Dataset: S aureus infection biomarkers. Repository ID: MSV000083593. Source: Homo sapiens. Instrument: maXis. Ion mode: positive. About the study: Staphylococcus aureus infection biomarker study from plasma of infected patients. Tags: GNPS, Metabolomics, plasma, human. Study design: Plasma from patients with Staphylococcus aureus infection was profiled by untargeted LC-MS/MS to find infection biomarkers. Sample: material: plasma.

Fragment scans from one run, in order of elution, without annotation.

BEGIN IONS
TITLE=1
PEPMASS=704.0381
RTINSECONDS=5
603.0115 7
643.9392 10
644.0081 100
645.0215 19
685.9555 5
END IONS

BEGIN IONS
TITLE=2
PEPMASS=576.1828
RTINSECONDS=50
120.9853 2
121.0275 48
122.0298 4
132.0765 2
142.0455 2
144.0771 5
146.0598 11
170.0553 3
188.0692 100
189.0750 10
196.0215 3
196.0588 53
197.0614 7
205.0949 12
240.0103 2
240.0265 3
378.9326 3
END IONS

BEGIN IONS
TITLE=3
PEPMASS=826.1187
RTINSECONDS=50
132.0824 1
146.0581 5
159.0902 1
188.0687 48
189.0727 6
203.0491 2
205.0970 12
206.0974 1
227.0796 1
240.0212 1
473.0226 2
475.9998 1
477.9947 1
540.0007 4
621.8701 2
622.0278 100
622.9742 2
623.0363 13
624.0357 2
644.0061 2
END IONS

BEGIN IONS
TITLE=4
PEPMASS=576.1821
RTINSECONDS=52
121.0269 54
122.0318 5
144.0837 2
146.0591 18
147.0640 2
159.0898 3
188.0692 100
189.0729 11
196.0593 61
197.0655 7
198.0634 2
205.0953 18
206.0997 3
227.0748 2
END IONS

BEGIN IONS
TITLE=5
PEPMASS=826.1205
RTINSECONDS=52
144.0768 1
146.0580 3
188.0696 42
189.0722 6
203.0515 1
205.0948 12
206.1003 2
477.9913 1
540.0013 3
621.9020 2
622.0291 100
623.0331 14
624.0385 1
644.0090 1
END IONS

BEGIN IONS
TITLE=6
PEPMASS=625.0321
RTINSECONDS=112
269.9338 1
289.9414 2
329.9591 1
331.9533 3
351.9599 1
393.9692 4
413.9771 3
415.9706 3
455.9890 3
475.9918 4
477.9912 6
478.9903 2
540.0056 16
541.0095 5
558.0168 6
559.0205 1
622.0296 100
623.0321 32
END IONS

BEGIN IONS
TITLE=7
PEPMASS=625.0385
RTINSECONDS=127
269.9374 1
287.9477 1
289.9419 1
331.9520 2
351.9610 2
393.9695 3
413.9762 3
415.9713 3
455.9855 3
475.9913 4
477.9873 6
478.9933 2
540.0048 16
541.0098 4
558.0155 4
559.0140 1
622.0283 100
623.0319 34
END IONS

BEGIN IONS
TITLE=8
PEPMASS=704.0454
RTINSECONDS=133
232.9828 8
321.9859 5
602.0135 11
643.8909 5
644.0115 100
645.0159 12
645.9894 5
END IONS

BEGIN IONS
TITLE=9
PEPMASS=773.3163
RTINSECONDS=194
127.0497 14
155.0454 15
175.1172 18
185.0539 18
214.0804 38
242.0767 75
284.0864 21
325.1133 14
343.1230 27
371.1184 55
428.1392 24
445.2496 64
446.2531 16
525.1583 21
543.1667 40
574.2943 49
575.2958 18
645.3320 100
646.3335 31
690.2348 19
758.4165 62
759.4149 21
END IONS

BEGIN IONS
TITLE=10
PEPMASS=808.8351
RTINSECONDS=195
175.1174 23
187.0706 19
242.0755 17
256.0911 47
313.1122 31
354.0710 16
371.1170 17
388.2281 15
414.1587 17
428.1409 23
442.1548 38
445.2512 74
540.1342 18
574.2913 50
575.2965 17
614.2031 14
645.3315 100
646.3350 33
758.4161 40
759.4178 20
761.2733 12
808.8304 16
END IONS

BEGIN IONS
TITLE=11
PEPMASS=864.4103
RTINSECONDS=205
175.1050 12
185.1259 15
201.0847 13
235.1069 36
263.1016 100
264.1039 10
283.1029 9
289.1482 21
314.1705 12
354.1747 8
376.1856 72
377.1880 16
418.1944 29
419.1947 10
447.2217 36
448.2233 11
489.2288 34
548.2711 9
576.2640 22
602.3120 9
747.3241 9
864.4118 14
END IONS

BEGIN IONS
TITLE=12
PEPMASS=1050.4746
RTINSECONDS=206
289.1494 22
302.0977 19
320.1265 16
403.1564 22
418.1960 25
421.1733 17
431.1526 30
449.1640 28
489.2305 59
490.2317 17
534.2539 20
544.2421 28
562.2466 27
602.3175 17
615.2736 24
633.2881 39
634.2887 12
744.3237 13
762.3251 36
819.3522 13
876.3724 17
1050.4752 100
END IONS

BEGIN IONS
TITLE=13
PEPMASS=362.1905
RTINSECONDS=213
149.0668 31
164.1975 31
189.0452 50
189.0626 44
207.0516 100
233.0692 37
251.0808 50
259.0949 33
267.1742 61
277.0924 49
279.1134 35
293.1690 35
321.1195 34
360.1936 35
END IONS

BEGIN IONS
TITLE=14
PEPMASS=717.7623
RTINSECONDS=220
120.0800 92
121.0843 9
177.0862 30
235.1091 13
240.1303 14
268.1309 10
337.1530 9
434.1447 8
437.1451 8
469.6640 17
470.1622 12
482.6513 15
483.1525 8
527.1807 11
542.1923 8
649.1926 8
673.7323 12
682.2439 21
682.7413 16
683.2510 8
709.2524 8
717.7609 100
END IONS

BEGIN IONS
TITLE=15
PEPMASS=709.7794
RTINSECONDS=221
120.0789 100
121.0830 13
131.0791 4
159.0763 6
162.0873 5
177.0856 69
207.1134 16
217.0959 6
235.1084 18
240.1324 10
268.1291 7
306.1431 4
324.1517 6
337.1468 7
346.1385 9
382.1736 5
404.1523 4
493.2040 4
497.1982 7
550.2251 6
612.2349 4
679.2705 4
END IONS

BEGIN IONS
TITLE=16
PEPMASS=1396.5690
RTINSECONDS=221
373.1338 22
430.1568 19
497.1992 30
498.1938 15
611.2440 36
612.2334 26
657.2903 41
740.2856 100
741.2798 57
742.2815 21
852.3029 34
869.3334 48
870.3210 36
909.3238 27
910.3197 16
926.3483 53
927.3502 43
1073.4219 41
1074.4058 44
1075.4020 22
1220.4922 16
1221.4802 22
END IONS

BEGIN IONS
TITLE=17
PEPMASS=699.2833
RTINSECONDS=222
120.0797 100
121.0833 8
159.0756 7
177.0867 72
185.0543 6
203.0654 5
207.1123 15
230.0779 7
235.1069 18
240.1323 17
244.0945 10
268.1279 9
306.1410 6
324.1526 8
337.1489 10
345.1017 6
373.1357 5
382.1748 5
430.1557 5
497.1994 10
498.1863 5
612.2298 6
END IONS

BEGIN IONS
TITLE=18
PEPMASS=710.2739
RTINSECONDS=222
120.0793 100
129.1012 10
159.0727 8
169.0589 7
177.0871 53
207.1142 10
212.1005 6
231.0633 6
235.1086 14
240.1335 13
268.1240 8
325.1589 7
337.1457 7
346.1368 8
383.1673 11
417.2019 6
477.7786 5
519.1950 6
550.2248 8
551.2156 6
622.0240 6
679.2801 6
END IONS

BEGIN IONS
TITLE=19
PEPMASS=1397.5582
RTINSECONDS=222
373.1337 31
382.1689 24
431.1381 19
497.2078 19
498.1832 24
594.2106 23
612.2314 50
657.2897 40
723.2546 18
740.2812 37
741.2761 100
742.2668 35
852.3057 23
870.3303 40
871.3093 25
927.3336 55
928.3350 34
1046.4050 28
1074.3987 46
1075.4189 30
1221.4800 20
1222.4811 19
END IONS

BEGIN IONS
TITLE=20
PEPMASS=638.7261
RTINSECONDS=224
120.0795 100
121.0835 11
166.0858 17
240.1335 13
311.1003 8
325.0964 17
437.1429 11
440.1429 15
454.1400 12
482.6525 19
483.1476 15
491.6563 25
492.1579 8
542.1884 9
542.6835 8
552.1694 9
556.6852 8
565.1937 40
565.6927 18
566.1918 10
616.1578 9
638.7240 71
END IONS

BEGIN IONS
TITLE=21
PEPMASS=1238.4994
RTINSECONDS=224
244.0913 8
373.1343 10
382.1710 16
497.1985 31
594.2170 10
611.2422 31
612.2379 13
723.2600 15
740.2847 100
741.2858 38
742.2963 13
852.3017 20
869.3276 37
870.3289 17
909.3254 20
910.3287 9
926.3500 37
927.3495 17
1045.4230 9
1073.4172 33
1074.4204 17
1238.4969 10
END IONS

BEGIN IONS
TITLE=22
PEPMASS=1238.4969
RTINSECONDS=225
244.0928 10
373.1335 14
382.1706 17
430.1560 10
497.1977 31
498.1984 9
594.2159 13
611.2422 35
612.2380 15
723.2600 19
740.2847 100
741.2827 42
742.2924 17
852.3045 21
853.3021 10
869.3288 35
870.3243 19
909.3251 24
926.3500 35
927.3448 20
1073.4196 24
1074.4194 16
END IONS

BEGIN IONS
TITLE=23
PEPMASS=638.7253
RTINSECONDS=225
120.0797 100
121.0825 12
166.0854 16
169.0600 7
177.0990 7
240.1328 10
311.0954 5
325.0980 8
376.1203 5
437.1435 13
440.1403 10
454.1405 7
483.1515 8
491.6584 11
542.1877 6
542.6935 6
552.1711 7
565.1895 19
565.6918 13
616.1523 7
633.1761 8
638.7237 30
END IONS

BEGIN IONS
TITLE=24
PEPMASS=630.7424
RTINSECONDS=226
120.0796 100
121.0853 8
166.0859 41
167.0889 6
173.1197 4
177.1003 14
178.0987 4
188.0647 4
230.0738 5
240.1316 16
268.1337 5
313.1564 5
330.1479 4
337.1567 7
392.1598 5
497.2017 9
519.1835 13
536.1958 5
541.2271 4
571.2020 5
594.2199 5
617.2224 5
END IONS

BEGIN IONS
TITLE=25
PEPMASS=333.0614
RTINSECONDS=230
182.0846 4
184.0710 4
184.0940 4
196.0777 4
197.0795 4
198.0776 15
210.0916 5
212.0929 11
213.0657 4
213.1007 35
214.1019 5
225.0648 7
226.0726 44
227.0786 9
227.1164 11
229.0961 9
239.0809 4
240.0881 24
241.0954 100
242.1006 13
255.1135 21
283.1058 25
END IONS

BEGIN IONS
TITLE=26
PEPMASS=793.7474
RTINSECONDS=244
169.1033 10
169.1305 12
183.1495 25
185.0905 12
197.1248 15
203.0679 13
211.1465 17
212.1472 10
213.0871 100
214.0882 15
231.0575 14
284.1243 52
285.1356 8
298.1756 12
328.1143 15
339.2047 30
410.2359 12
425.1310 11
443.1467 12
486.1731 8
514.1755 26
763.9308 18
END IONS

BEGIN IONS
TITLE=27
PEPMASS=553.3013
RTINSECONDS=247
145.1004 2
167.0268 3
193.1007 5
195.0711 2
199.0191 4
199.1082 2
271.2016 3
310.0647 2
425.1779 2
553.3016 100
END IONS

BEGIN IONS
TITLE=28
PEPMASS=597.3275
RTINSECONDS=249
255.2074 2
301.1164 1
344.1685 1
346.1881 1
555.2386 1
597.3277 100
END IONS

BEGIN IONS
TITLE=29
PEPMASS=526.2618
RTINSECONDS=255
84.0811 5
86.0945 2
102.0900 30
103.0982 2
123.0422 6
141.0187 3
147.0804 2
163.0756 3
164.0774 2
189.1311 2
193.0320 2
211.0639 2
233.0716 2
249.1471 2
295.2033 2
332.2201 6
350.1767 13
350.2318 100
351.1785 6
351.2342 23
352.2477 2
524.2943 2
END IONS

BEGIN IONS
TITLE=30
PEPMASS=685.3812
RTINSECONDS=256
120.0801 1
136.0750 1
177.1100 1
221.1244 1
622.0304 2
685.3799 100
END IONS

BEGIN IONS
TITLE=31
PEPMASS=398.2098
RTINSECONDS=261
89.0638 80
94.0703 49
119.0069 53
133.9678 66
149.0076 80
177.1068 66
181.0353 62
207.0555 98
211.0456 55
233.0674 100
240.1131 48
243.0481 56
251.0836 56
259.1203 50
276.9994 55
323.1315 50
339.2185 83
END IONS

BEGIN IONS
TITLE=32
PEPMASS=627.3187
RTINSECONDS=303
141.0139 3
167.1128 2
255.2116 2
339.2655 3
364.3064 3
414.2955 4
417.3398 2
480.9901 2
542.0112 3
542.9998 3
560.0235 2
624.0305 22
624.9496 2
625.0320 6
627.3230 100
END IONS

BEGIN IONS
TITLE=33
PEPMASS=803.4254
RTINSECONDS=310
86.1004 4
102.0595 6
110.0683 6
120.0818 13
129.1019 6
184.0698 4
187.1065 6
198.0876 4
207.1102 6
235.1089 6
237.1206 4
309.1702 4
355.2022 8
461.1850 4
803.4205 100
END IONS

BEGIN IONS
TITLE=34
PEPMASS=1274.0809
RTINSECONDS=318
119.0811 14
120.0795 18
129.1027 49
136.0780 23
159.0909 13
226.1186 25
230.1130 100
242.1866 14
243.1411 11
247.1407 11
257.1258 12
330.1820 15
354.1763 27
358.1726 69
359.1754 17
462.2190 38
469.1996 18
575.3051 17
674.3765 17
729.2944 23
761.4046 45
874.4816 18
END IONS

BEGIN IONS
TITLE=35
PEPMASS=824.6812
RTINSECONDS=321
110.0690 12
120.0800 63
129.1012 31
136.0777 14
141.0620 15
159.0918 39
165.0542 10
169.0619 14
173.0949 7
182.0823 11
187.0681 9
201.0800 10
207.1115 100
208.1146 35
227.0957 14
233.1660 8
235.1072 21
236.1136 11
244.1288 8
310.1761 10
355.1884 9
706.3289 7
END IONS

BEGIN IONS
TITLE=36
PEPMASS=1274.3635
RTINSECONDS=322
101.0720 20
119.0817 14
120.0823 13
129.1034 20
136.0744 18
195.0766 16
226.1183 14
230.1122 100
231.1145 14
244.0957 12
280.0956 13
354.1764 18
358.1732 81
359.1736 16
366.1465 13
416.2108 13
462.2172 17
557.2977 13
575.3062 20
576.3034 15
598.2445 14
761.4035 32
END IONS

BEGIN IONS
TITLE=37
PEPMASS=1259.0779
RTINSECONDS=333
120.0791 20
136.0741 14
147.0768 17
159.0770 6
169.0952 13
216.0976 10
230.1133 7
234.1160 6
248.1245 49
252.1342 8
262.1223 8
270.1430 14
288.1552 14
311.1754 6
398.2069 11
399.2151 8
416.2139 100
417.2209 25
440.2130 30
441.2219 7
511.2532 8
702.3491 6
END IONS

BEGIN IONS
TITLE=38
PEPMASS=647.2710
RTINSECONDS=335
115.0387 4
190.0835 5
205.0970 9
255.1124 7
271.1116 3
271.1422 5
273.1232 2
285.1190 4
286.1283 4
299.1388 100
300.1419 17
301.1164 5
326.1264 5
327.1327 8
329.1489 4
409.1360 3
411.1587 3
413.1741 8
441.1631 14
442.1689 5
443.1778 9
647.2712 11
END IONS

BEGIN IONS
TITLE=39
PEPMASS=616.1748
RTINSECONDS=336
165.0939 2
299.1341 2
496.1542 2
498.1627 3
543.1439 4
555.1728 2
556.1758 5
557.1618 56
558.1097 2
558.1667 20
559.1616 4
614.1816 4
616.1790 100
END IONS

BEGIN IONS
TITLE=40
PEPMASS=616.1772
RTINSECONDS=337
85.0855 2
407.1633 1
477.9859 1
485.1575 1
487.2469 2
498.1430 3
500.1477 2
540.0012 2
555.1691 4
557.0725 2
557.1635 58
558.1641 21
559.1113 2
559.1694 6
571.1821 1
601.1544 1
614.1731 4
616.1765 100
END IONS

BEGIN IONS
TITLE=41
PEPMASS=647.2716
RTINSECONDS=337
86.1010 4
102.0561 5
115.0357 5
162.0794 4
187.0788 5
205.0964 6
215.0909 10
283.1079 6
285.0910 5
289.1220 5
299.1372 100
300.1408 11
301.1191 6
301.1550 7
313.1527 6
327.1336 5
329.1442 5
383.1576 5
441.1604 15
443.1840 8
644.0125 6
647.2696 13
END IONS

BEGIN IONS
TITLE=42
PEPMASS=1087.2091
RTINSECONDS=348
120.0797 57
129.1015 34
136.0727 65
141.0999 17
147.0742 18
169.0938 29
201.1176 15
230.1094 27
234.1259 21
248.1248 26
262.1152 14
269.1274 15
270.1429 34
288.1534 100
289.1547 15
379.1632 14
416.2153 38
417.2138 16
422.2006 19
440.2160 33
511.2465 17
574.2823 18
END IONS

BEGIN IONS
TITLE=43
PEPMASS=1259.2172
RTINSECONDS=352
120.0812 11
121.0821 4
129.1013 6
130.0485 4
136.0768 7
147.0761 11
169.0950 4
213.0832 4
216.0974 7
230.1095 8
248.1249 33
249.1258 4
270.1421 10
288.1596 4
319.1572 4
398.1987 9
416.2133 100
417.2139 14
422.1964 7
440.2129 15
441.2216 5
544.2737 6
END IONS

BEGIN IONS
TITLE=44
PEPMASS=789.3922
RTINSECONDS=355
120.0792 15
136.0689 9
159.0938 7
184.0319 6
184.0722 100
185.0772 18
189.0898 6
225.0384 8
226.1239 7
245.1307 6
299.1284 6
348.7876 5
789.3959 97
END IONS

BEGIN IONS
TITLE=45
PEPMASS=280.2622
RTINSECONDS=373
104.1056 9
105.0670 8
109.1029 6
118.9204 6
121.0279 8
124.9997 10
136.9311 14
149.0223 100
150.0262 7
154.9430 6
172.9514 17
181.0259 4
184.0735 31
188.9268 5
190.9614 45
192.9578 5
198.9675 7
216.9757 14
219.0510 6
225.1209 4
227.0605 5
228.9781 10
END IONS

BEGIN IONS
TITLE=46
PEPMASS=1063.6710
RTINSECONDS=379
104.1061 18
184.0721 39
185.0757 2
258.1086 1
483.2477 2
502.3278 5
503.3320 1
520.3387 100
521.3422 26
522.3453 4
526.3275 5
527.3331 1
534.3543 1
542.3215 4
543.3249 2
544.3389 98
545.3420 27
546.3442 5
558.3555 1
623.4390 1
647.4374 1
1063.6718 27
END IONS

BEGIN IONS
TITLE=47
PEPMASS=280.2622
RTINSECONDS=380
86.0973 9
104.1057 49
105.0709 8
112.9901 10
124.9986 23
131.0007 9
136.9298 20
139.0315 8
149.0119 20
154.9415 17
162.9459 11
163.0101 8
167.0223 7
172.9509 24
180.9562 8
184.0717 100
190.9605 45
192.9613 12
198.9680 22
210.9680 8
216.9785 66
228.9769 16
END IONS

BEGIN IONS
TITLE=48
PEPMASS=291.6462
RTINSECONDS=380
104.1059 40
105.0687 4
112.9905 9
118.9197 5
124.9982 18
131.0029 10
136.9308 9
149.0132 9
154.9411 12
162.9468 8
172.9480 11
180.9555 14
181.0267 4
184.0722 100
185.0750 5
190.9620 42
192.9553 4
198.9658 15
210.9673 6
216.9759 60
228.9771 20
244.0284 4
END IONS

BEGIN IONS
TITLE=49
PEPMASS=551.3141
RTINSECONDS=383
104.1067 100
105.1118 6
163.0142 7
184.0695 57
185.0771 8
194.9971 8
216.9804 14
240.0980 7
322.9654 7
337.2044 13
337.2683 9
343.2004 10
473.1930 19
479.1857 7
483.2477 7
489.2410 8
497.2029 7
502.3299 21
507.2501 20
508.2536 6
523.2093 6
526.3242 11
END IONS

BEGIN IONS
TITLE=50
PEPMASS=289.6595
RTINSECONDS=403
104.1045 16
124.9975 26
181.0242 23
184.0723 69
188.9224 28
190.9617 10
196.9291 18
206.9326 9
214.9382 100
216.9759 14
229.9833 11
231.9273 22
232.9488 22
237.9921 15
240.0980 21
256.0024 85
257.0050 10
258.0047 9
270.9651 16
272.9973 12
274.0094 30
274.9829 13
END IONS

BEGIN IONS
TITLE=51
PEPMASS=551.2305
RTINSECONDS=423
106.0744 2
115.0743 2
184.0718 11
275.2134 2
388.2137 2
407.1150 2
416.1238 9
417.1236 2
420.1945 20
421.2000 14
422.2044 3
432.1940 4
508.1060 3
508.1737 26
509.1804 18
510.1799 2
511.2042 2
511.2514 2
533.2224 23
534.2247 6
551.2311 100
END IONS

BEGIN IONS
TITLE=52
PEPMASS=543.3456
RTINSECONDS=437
86.0958 5
104.0865 4
104.1068 39
125.0024 3
146.9813 19
163.0170 4
181.0255 3
184.0723 56
296.9415 4
320.1458 13
321.1480 3
341.3042 26
342.3057 3
366.1846 10
408.2310 26
409.2371 9
434.2130 11
435.2098 5
443.2619 3
487.2774 100
488.2780 7
526.3281 4
END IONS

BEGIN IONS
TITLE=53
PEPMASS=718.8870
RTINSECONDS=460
89.0600 6
119.0508 6
120.0492 5
133.0852 32
147.0459 14
159.0997 11
163.0727 6
177.1087 26
184.0731 100
188.1119 5
189.0900 7
195.0486 7
207.1047 21
225.0406 6
233.1188 8
251.1339 9
299.0583 24
300.0610 6
575.5078 19
576.5099 9
577.5176 12
578.5250 12
END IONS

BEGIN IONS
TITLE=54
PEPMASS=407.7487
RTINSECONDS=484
124.9977 16
142.9832 8
152.9916 6
157.0177 8
163.0146 35
167.0001 5
169.0079 6
170.9980 6
173.0215 6
174.9898 11
181.0452 6
182.9918 7
184.0718 100
185.0753 7
189.0018 7
199.0259 6
255.0671 6
262.2503 7
264.2686 34
265.2754 11
334.1635 10
336.1457 5
END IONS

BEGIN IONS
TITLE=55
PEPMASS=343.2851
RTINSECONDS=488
82.0638 10
86.0965 9
98.9827 8
111.1153 5
124.9780 7
124.9991 23
184.0717 100
185.0795 5
264.2315 8
264.2679 66
265.2711 14
END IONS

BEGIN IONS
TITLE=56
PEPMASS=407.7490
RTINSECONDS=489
86.0956 6
93.0659 6
125.0000 25
140.9813 8
143.0003 7
144.9929 7
157.0174 7
163.0142 19
167.0336 8
174.9884 13
181.0120 7
184.0719 100
185.0161 8
185.0774 12
189.0030 14
190.9978 8
203.0195 6
227.0291 6
262.2542 9
264.2657 23
265.2669 7
334.1662 15
END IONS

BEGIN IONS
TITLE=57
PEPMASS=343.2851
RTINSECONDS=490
83.0719 7
93.0696 5
95.0874 8
104.1115 5
124.9981 34
184.0706 100
185.0696 7
256.2627 6
264.2686 64
265.2714 12
266.2750 6
341.2676 6
END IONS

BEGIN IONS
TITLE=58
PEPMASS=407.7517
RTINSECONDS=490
124.9999 20
140.9877 5
161.0121 5
163.0146 28
174.9869 5
181.0215 6
181.0480 4
182.9876 8
184.0721 100
185.0044 9
185.0773 6
189.0067 9
191.0013 7
193.0520 4
199.0266 4
201.0067 8
205.0185 4
225.0354 4
262.2498 9
264.2683 32
265.2729 9
335.1860 4
END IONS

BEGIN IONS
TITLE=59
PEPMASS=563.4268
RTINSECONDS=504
86.1006 5
95.0844 4
97.1034 4
100.1140 5
121.0997 4
135.1164 7
149.1364 4
184.0731 10
247.1653 15
248.1713 5
280.1058 5
281.1758 7
282.1790 5
282.2809 6
334.1690 5
339.2486 100
340.2519 31
351.2550 4
506.3645 4
561.4147 17
561.4808 5
563.4303 33
END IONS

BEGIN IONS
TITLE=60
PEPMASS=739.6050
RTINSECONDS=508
109.1038 3
133.1082 2
161.1392 2
184.0720 97
185.0738 10
186.0777 3
243.0566 2
251.1292 2
263.2412 3
269.1047 3
337.1679 3
341.3002 3
381.2959 100
382.2404 4
382.3012 27
383.2947 3
504.3579 2
521.2674 3
523.2625 2
597.4921 2
599.5063 4
601.5128 13
END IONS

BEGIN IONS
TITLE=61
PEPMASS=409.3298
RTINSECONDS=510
109.0985 6
124.9986 17
149.0570 6
151.0745 14
163.0125 12
174.9881 7
175.0244 6
177.0872 21
179.1067 5
184.0725 100
185.0105 7
185.0737 6
187.1461 9
189.0033 7
190.9969 10
191.1133 10
203.0246 9
205.1191 10
223.1385 5
262.2551 12
264.2659 29
265.2747 12
END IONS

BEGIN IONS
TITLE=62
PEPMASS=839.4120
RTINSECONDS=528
89.0585 3
115.0733 3
119.0506 5
133.0849 9
146.9812 3
147.0447 6
163.0748 4
167.0536 4
177.1101 6
184.0708 100
185.0743 11
207.1015 6
208.1036 3
210.1165 2
225.0431 2
236.2374 2
239.0959 2
262.0439 3
778.5850 2
781.4940 2
836.6121 2
839.4067 26
END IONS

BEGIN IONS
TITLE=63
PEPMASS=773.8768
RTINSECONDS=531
124.9972 2
133.0855 4
147.0452 2
163.0765 1
177.1106 2
184.0724 100
185.0752 6
186.0731 2
207.1018 2
251.1250 1
773.8721 18
END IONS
